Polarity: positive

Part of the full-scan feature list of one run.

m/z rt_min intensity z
336.320 14.71 7.1e0 -
113.014 14.72 3.6e1 -
290.611 14.72 2.9e1 -
245.879 14.72 2.4e1 -
685.113 14.72 1.6e1 -
413.274 14.72 7.1e0 -
506.250 14.73 2.4e1 -
641.111 14.73 1.8e1 -
664.666 14.73 8.1e0 -
492.457 14.74 1.5e1 -
965.525 14.76 1.7e1 -
433.233 14.76 1.5e1 -
158.952 14.76 8.1e0 -
541.193 14.76 4.3e1 -
145.955 14.76 2.6e1 -
588.535 14.76 1.4e1 -
687.114 14.76 1.1e1 -
241.891 14.77 2.2e1 -
580.569 14.77 1.9e1 -
114.016 14.77 1.2e1 -
538.517 14.78 2.4e1 -
453.779 14.78 1.4e1 -
113.968 14.78 1.2e1 -
223.988 14.79 2.9e1 -
101.073 14.79 2.9e1 -
552.552 14.79 1.5e1 -
182.189 14.79 1.1e1 -
484.499 14.79 1.0e1 -
291.894 14.79 8.1e0 -
101.972 14.79 6.1e0 -
564.532 14.80 1.7e1 -
543.178 14.80 1.1e1 -
537.198 14.81 1.6e1 -
149.020 14.81 1.1e1 -
422.376 14.81 9.1e0 -
643.111 14.81 5.1e0 -
241.886 14.82 2.3e1 -
576.543 14.82 1.1e1 -
128.953 14.82 1.0e1 -
467.265 14.82 2.0e1 -
182.193 14.82 1.7e1 -
102.127 14.82 9.1e0 -
424.374 14.83 1.0e1 -
608.603 14.84 2.1e1 -
590.549 14.85 1.9e1 -
512.514 14.85 1.2e1 -
795.542 14.85 7.1e0 -
101.009 14.86 1.6e1 -
114.014 14.86 1.1e1 -
542.187 14.86 8.1e0 -
125.967 14.86 6.1e0 -
429.320 14.86 6.1e0 -
223.988 14.87 3.1e1 -
536.539 14.87 1.4e1 -
551.530 14.87 1.1e1 -
140.465 14.87 6.1e0 -
566.557 14.87 2.6e1 -
604.566 14.87 1.6e1 -
582.594 14.87 1.4e1 -
145.956 14.88 3.5e1 -
636.630 14.88 1.6e1 -
596.600 14.88 1.5e1 -
470.462 14.88 1.2e1 -
615.554 14.88 9.1e0 -
112.520 14.89 4.7e1 -
110.017 14.89 1.9e1 -
140.955 14.89 1.1e1 -
380.338 14.89 1.1e1 -
623.629 14.89 1.0e1 -
617.590 14.89 8.2e0 -
538.524 14.90 2.7e1 -
165.992 14.90 2.1e1 -
158.962 14.90 1.2e1 -
102.125 14.90 8.1e0 -
603.569 14.90 8.1e0 -
182.964 14.91 4.4e1 -
101.967 14.91 1.4e1 -
702.686 14.91 9.1e0 -
732.565 14.91 5.1e0 -
562.525 14.92 2.3e1 -
578.558 14.92 2.2e1 -
456.465 14.92 1.1e1 -
481.453 14.92 8.1e0 -
520.486 14.92 2.1e1 -
624.632 14.92 1.8e1 -
634.609 14.92 1.6e1 -
182.189 14.92 1.5e1 -
525.513 14.92 7.1e0 -
172.981 14.92 6.4e0 -
101.070 14.93 3.3e1 -
594.575 14.93 2.0e1 -
646.642 14.93 1.8e1 -
466.264 14.93 1.4e1 -
145.953 14.94 4.5e1 -
536.508 14.94 2.1e1 -
522.491 14.94 2.0e1 -
664.653 14.94 1.2e1 -
245.879 14.95 4.7e1 -
608.599 14.95 1.9e1 -
167.987 14.95 1.5e1 -
504.438 14.95 1.3e1 -
593.575 14.95 9.7e0 -
704.684 14.95 6.1e0 -
467.275 14.96 2.3e1 -
156.990 14.96 1.7e1 -
117.961 14.96 1.5e1 -
660.643 14.96 1.5e1 -
598.628 14.96 1.0e1 -
102.509 14.96 9.7e0 -
160.983 14.96 5.1e0 -
494.805 14.97 2.1e1 -
538.529 14.98 2.7e1 -
508.485 14.98 2.6e1 -
302.975 14.98 1.8e1 -
256.922 14.98 1.7e1 -
927.245 14.98 1.5e1 -
581.575 14.98 1.1e1 -
636.648 14.98 2.0e1 -
662.651 14.98 1.7e1 -
167.987 14.98 1.5e1 -
495.473 14.98 1.1e1 -
223.990 14.99 3.9e1 -
648.621 14.99 1.4e1 -
103.956 14.99 1.2e1 -
336.322 14.99 9.7e0 -
241.885 15.00 3.6e1 -
101.510 15.00 2.4e1 -
574.523 15.00 2.0e1 -
465.254 15.01 2.8e1 -
485.277 15.01 1.9e1 -
487.349 15.01 1.3e1 -
566.563 15.02 3.0e1 -
524.504 15.02 2.8e1 -
564.545 15.02 2.7e1 -
314.271 15.02 2.5e1 -
100.960 15.02 2.5e1 -
526.525 15.02 2.0e1 -
618.594 15.02 1.9e1 -
537.512 15.02 1.5e1 -
201.980 15.02 1.2e1 -
147.959 15.02 8.1e0 -
569.599 15.02 8.1e0 -
649.637 15.03 1.3e1 -
284.907 15.03 4.8e1 -
634.631 15.03 2.0e1 -
561.506 15.03 1.4e1 -
285.916 15.03 1.2e1 -
614.557 15.03 1.1e1 -
245.882 15.04 4.7e1 -
165.990 15.04 3.8e1 -
494.462 15.04 1.5e1 -
182.189 15.04 1.5e1 -
506.462 15.05 2.6e1 -
650.659 15.05 1.9e1 -
543.210 15.05 1.6e1 -
302.971 15.06 2.3e1 -
518.463 15.07 2.1e1 -
578.566 15.08 2.8e1 -
560.502 15.08 2.2e1 -
619.590 15.08 1.2e1 -
676.653 15.08 1.2e1 -
494.801 15.09 2.2e1 -
554.544 15.09 1.9e1 -
497.474 15.09 1.6e1 -
111.280 15.09 8.1e0 -
505.455 15.09 7.1e0 -
539.201 15.09 2.4e1 -
608.596 15.09 2.2e1 -
497.486 15.09 1.2e1 -
165.988 15.10 5.1e1 -
524.511 15.10 2.8e1 -
295.899 15.10 9.1e0 -
689.647 15.10 7.1e0 -
284.912 15.11 4.6e1 -
117.962 15.11 2.9e1 -
620.602 15.11 2.6e1 -
609.611 15.11 2.0e1 -
543.193 15.11 1.7e1 -
633.598 15.11 1.3e1 -
504.462 15.11 1.2e1 -
142.991 15.12 4.5e1 -
512.504 15.12 2.7e1 -
523.493 15.12 2.3e1 -
646.630 15.12 1.6e1 -
647.615 15.12 1.4e1 -
111.277 15.12 1.4e1 -
492.446 15.13 1.7e1 -
101.965 15.13 1.3e1 -
541.551 15.13 1.1e1 -
341.902 15.13 1.1e1 -
538.527 15.14 3.5e1 -
223.991 15.14 4.2e1 -
508.475 15.14 3.0e1 -
562.524 15.14 2.9e1 -
644.619 15.14 1.8e1 1
622.636 15.15 2.5e1 -
494.464 15.15 2.3e1 -
506.470 15.15 2.2e1 -
525.517 15.15 1.4e1 -
149.024 15.15 6.7e0 -
583.600 15.16 1.5e1 -
125.970 15.16 1.3e1 -
102.507 15.16 1.2e1 -
245.882 15.17 4.9e1 -
165.993 15.17 4.3e1 -
453.783 15.17 4.0e1 -
550.529 15.17 3.3e1 -
534.502 15.17 3.0e1 -
532.475 15.17 2.3e1 -
519.453 15.17 1.0e1 -
101.010 15.18 3.9e1 -
526.530 15.18 2.2e1 -
178.994 15.18 1.4e1 -
385.294 15.18 1.3e1 -
577.543 15.18 1.2e1 -
544.187 15.18 1.0e1 -
630.570 15.19 2.6e1 -
586.542 15.19 1.8e1 -
483.468 15.19 1.3e1 -
495.460 15.19 1.1e1 -
105.958 15.19 9.1e0 -
582.242 15.19 9.1e0 -
138.980 15.20 3.6e1 -
580.560 15.20 3.0e1 -
605.573 15.20 1.8e1 -
542.551 15.20 1.5e1 -
302.896 15.20 1.3e1 -
443.329 15.20 8.1e0 -
145.953 15.20 4.4e1 -
541.210 15.20 2.9e1 -
146.982 15.20 2.7e1 -
540.544 15.20 2.6e1 -
241.887 15.20 2.5e1 -
100.958 15.20 2.4e1 -
524.519 15.21 3.6e1 -
536.515 15.21 3.4e1 -
496.479 15.21 3.3e1 -
554.569 15.21 2.8e1 -
313.905 15.21 2.4e1 -
494.455 15.21 2.3e1 -
696.668 15.21 1.2e1 -
570.456 15.21 1.2e1 -
113.512 15.21 1.0e1 -
602.566 15.22 2.2e1 -
518.472 15.22 1.7e1 -
110.968 15.22 1.6e1 -
101.974 15.22 1.0e1 -
102.086 15.22 6.1e0 -
110.018 15.23 3.7e1 -
574.525 15.23 3.4e1 -
156.993 15.23 2.5e1 -
618.596 15.23 2.3e1 -
609.604 15.23 1.7e1 -
137.962 15.23 1.3e1 -
500.503 15.23 1.2e1 -
383.196 15.23 1.1e1 -
542.462 15.23 1.1e1 -
548.515 15.24 3.5e1 -
494.813 15.24 2.7e1 -
604.569 15.24 2.5e1 -
113.965 15.24 2.4e1 -
593.574 15.24 2.2e1 -
619.596 15.24 1.5e1 -
445.309 15.24 1.5e1 -
109.522 15.24 1.0e1 -
245.879 15.25 4.6e1 -
286.913 15.25 2.8e1 -
506.469 15.25 2.3e1 -
616.575 15.25 2.0e1 -
507.458 15.25 1.6e1 -
113.520 15.25 1.6e1 -
554.431 15.25 1.3e1 -
188.983 15.25 1.2e1 -
136.024 15.25 1.2e1 -
112.087 15.25 9.1e0 -
552.536 15.25 3.6e1 -
636.649 15.25 2.8e1 -
520.482 15.25 2.5e1 -
584.611 15.25 1.3e1 -
528.531 15.25 1.2e1 -
401.283 15.25 1.1e1 -
510.496 15.26 3.0e1 -
592.575 15.26 2.9e1 -
560.513 15.26 2.8e1 -
672.629 15.26 2.4e1 -
537.502 15.26 1.3e1 -
429.307 15.26 1.1e1 -
564.544 15.27 4.2e1 -
648.643 15.27 3.1e1 -
103.957 15.27 2.2e1 -
591.571 15.27 1.8e1 -
167.988 15.27 1.3e1 -
111.777 15.27 1.0e1 -
610.611 15.28 3.2e1 -
580.567 15.28 2.8e1 -
241.887 15.28 1.9e1 -
635.610 15.28 1.4e1 -
357.261 15.28 1.4e1 -
124.974 15.28 1.1e1 -
478.452 15.29 9.1e0 -
839.539 15.29 8.1e0 -
480.438 15.30 2.2e1 -
256.915 15.30 2.0e1 -
484.491 15.30 2.0e1 -
112.966 15.30 9.6e0 -
485.274 15.30 9.2e0 -
538.527 15.31 4.0e1 -
632.600 15.31 2.5e1 -
649.646 15.31 1.5e1 -
427.300 15.31 1.5e1 -
671.618 15.31 6.1e0 -
142.990 15.31 4.7e1 -
223.993 15.31 4.3e1 -
241.884 15.31 2.3e1 -
500.511 15.31 1.3e1 -
284.912 15.32 4.7e1 1
594.590 15.32 3.3e1 -
617.585 15.32 1.7e1 -
558.501 15.32 1.7e1 -
509.486 15.32 1.4e1 -
686.656 15.32 1.4e1 -
223.987 15.33 5.0e1 -
510.488 15.33 3.3e1 -
100.962 15.33 2.5e1 -
125.972 15.33 1.5e1 -
185.992 15.33 1.4e1 -
656.608 15.33 1.3e1 -
363.308 15.33 8.1e0 -
114.016 15.34 2.9e1 -
631.610 15.34 1.8e1 -
494.449 15.35 2.6e1 -
563.127 15.35 1.9e1 -
598.620 15.35 1.5e1 -
492.439 15.35 1.4e1 -
111.282 15.35 1.2e1 -
540.542 15.36 3.6e1 -
588.534 15.36 3.2e1 -
512.516 15.36 2.7e1 -
380.334 15.36 1.5e1 -
601.555 15.36 1.1e1 -
124.969 15.36 1.0e1 -
576.535 15.36 3.7e1 -
146.982 15.36 2.9e1 -
593.585 15.36 2.2e1 -
928.237 15.36 1.5e1 -
478.424 15.36 1.0e1 -
590.563 15.37 3.8e1 -
652.655 15.37 2.4e1 -
569.581 15.37 1.8e1 -
163.996 15.37 9.6e0 -
498.501 15.38 2.7e1 -
676.669 15.38 2.3e1 -
244.889 15.38 1.9e1 -
589.531 15.38 1.7e1 -
109.518 15.38 1.1e1 -
458.456 15.38 8.1e0 -
578.564 15.39 3.9e1 -
636.636 15.39 3.6e1 -
632.610 15.39 3.3e1 -
602.570 15.39 2.7e1 -
580.573 15.40 4.4e1 1
245.884 15.40 4.0e1 -
634.621 15.40 3.1e1 -
156.990 15.40 2.1e1 -
183.964 15.40 2.0e1 -
286.909 15.40 1.7e1 -
141.957 15.41 3.9e1 -
554.563 15.41 3.2e1 -
574.525 15.41 3.0e1 -
658.613 15.41 2.4e1 -
313.900 15.41 2.2e1 -
286.901 15.41 2.1e1 -
136.021 15.41 1.6e1 -
137.967 15.41 1.5e1 -
126.964 15.41 6.1e0 -
522.498 15.42 4.2e1 -
622.624 15.42 3.6e1 -
534.495 15.42 3.4e1 -
568.579 15.42 3.0e1 -
594.591 15.42 4.0e1 -
524.512 15.42 3.9e1 -
537.517 15.42 2.1e1 -
158.960 15.42 1.3e1 -
188.975 15.42 1.2e1 -
560.505 15.43 2.8e1 -
520.476 15.43 2.5e1 -
182.194 15.43 2.2e1 -
631.603 15.43 1.8e1 -
569.573 15.43 1.6e1 -
102.510 15.43 1.0e1 -
618.585 15.44 3.5e1 -
646.610 15.44 2.7e1 1
494.807 15.44 2.3e1 -
525.517 15.44 2.3e1 -
645.624 15.44 1.8e1 -
538.524 15.45 4.6e1 -
566.554 15.45 4.5e1 -
145.955 15.45 4.3e1 -
608.613 15.45 3.6e1 -
593.565 15.45 1.9e1 -
